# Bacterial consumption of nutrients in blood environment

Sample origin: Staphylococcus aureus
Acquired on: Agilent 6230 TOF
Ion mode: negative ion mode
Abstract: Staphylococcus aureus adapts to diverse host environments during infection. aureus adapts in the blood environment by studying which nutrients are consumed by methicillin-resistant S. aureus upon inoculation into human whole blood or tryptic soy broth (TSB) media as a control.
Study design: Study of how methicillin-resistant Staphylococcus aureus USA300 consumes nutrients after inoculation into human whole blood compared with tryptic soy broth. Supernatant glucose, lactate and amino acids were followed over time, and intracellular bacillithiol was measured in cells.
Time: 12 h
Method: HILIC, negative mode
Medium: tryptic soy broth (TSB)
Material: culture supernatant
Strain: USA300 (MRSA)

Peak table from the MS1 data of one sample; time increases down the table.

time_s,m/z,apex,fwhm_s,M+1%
268,717.214,1.4e4,14,35
268,642.286,1.1e4,5,-
268,519.240,8.1e3,11,-
268,520.251,7.9e3,8,-
268,845.398,6.8e3,12,-
268,535.190,6.7e3,11,-
268,1038.002,5.9e3,16,-
268,649.252,5.4e3,9,-
269,459.092,2.4e4,14,-
269,593.227,2.0e4,14,-
269,390.174,2.0e4,18,-
269,248.052,1.0e4,23,-
269,656.318,9.4e3,15,-
269,571.263,6.6e3,11,-
269,432.179,6.2e3,9,-
270,342.160,1.4e4,6,-
270,537.110,1.3e4,13,-
270,461.088,1.0e4,13,-
270,318.112,7.6e3,13,-
270,747.235,7.3e3,8,-
271,210.962,2.2e4,20,-
271,473.061,1.2e4,13,-
271,527.077,1.2e4,14,-
271,256.072,1.1e4,5,-
271,385.149,7.2e3,20,-
271,258.067,6.8e3,7,-
272,273.141,2.3e4,7,-
272,453.102,2.3e4,14,-
272,387.124,2.1e4,11,-
272,422.129,1.7e4,6,-
272,456.188,1.6e4,14,-
272,384.151,1.3e4,11,-
272,696.351,1.2e4,15,-
272,618.310,9.2e3,41,-
272,371.146,8.7e3,16,-
272,575.318,8.0e3,14,-
272,686.340,7.8e3,10,-
272,238.931,7.1e3,41,-
272,512.232,6.8e3,17,-
272,558.285,6.7e3,28,-
